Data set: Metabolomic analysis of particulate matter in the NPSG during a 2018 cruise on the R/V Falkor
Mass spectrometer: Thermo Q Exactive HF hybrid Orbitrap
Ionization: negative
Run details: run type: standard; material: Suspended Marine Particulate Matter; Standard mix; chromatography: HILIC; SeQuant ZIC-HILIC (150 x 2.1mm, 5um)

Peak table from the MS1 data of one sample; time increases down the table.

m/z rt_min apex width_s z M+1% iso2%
203.092 2.22 3.5e5 13 - - -
124.051 2.22 3.4e5 14 - - -
187.061 2.22 2.3e5 6 - - -
127.039 2.22 2.3e5 19 - - -
143.070 2.22 1.8e5 29 - - -
233.103 2.22 1.7e5 59 - - -
149.046 2.22 1.6e5 12 - - -
135.044 2.22 1.6e5 16 - - -
102.055 2.22 1.4e5 11 - - -
166.050 2.22 1.3e5 7 - - -
189.077 2.23 1.9e5 16 - - -
142.962 2.23 1.3e5 21 - - -
247.119 2.23 1.1e5 5 - - -
169.097 2.25 9.5e4 7 - - -
238.949 2.26 1.9e5 21 - - -
227.365 2.26 1.3e5 12 - - -
78.966 2.26 1.1e5 6 - - -
60.870 2.28 5.0e5 9 - - -
161.081 2.28 4.2e5 32 - - -
141.965 2.28 8.7e4 5 - - -
134.981 2.29 1.8e5 20 - - -
115.039 2.29 1.7e5 48 - - -
229.108 2.29 1.2e5 24 - - -
83.049 2.29 1.0e5 9 - - -
128.034 2.29 9.2e4 20 - - -
137.035 2.32 1.4e5 9 - - -
101.060 2.34 2.5e5 26 - - -
304.921 2.34 1.1e5 16 - - -
155.999 2.34 9.4e4 16 - - -
110.035 2.35 2.5e5 6 - - -
111.019 2.35 1.4e5 36 - - -
148.015 2.35 1.0e5 14 - - -
195.905 2.35 7.8e4 7 - - -
61.017 2.37 4.5e5 11 - - -
159.066 2.37 2.7e5 28 - - -
133.984 2.37 1.6e5 27 - - -
200.094 2.37 7.3e4 8 - - -
60.957 2.38 3.0e5 26 - - -
61.009 2.38 1.5e5 26 - - -
78.918 2.38 1.3e5 57 - - -
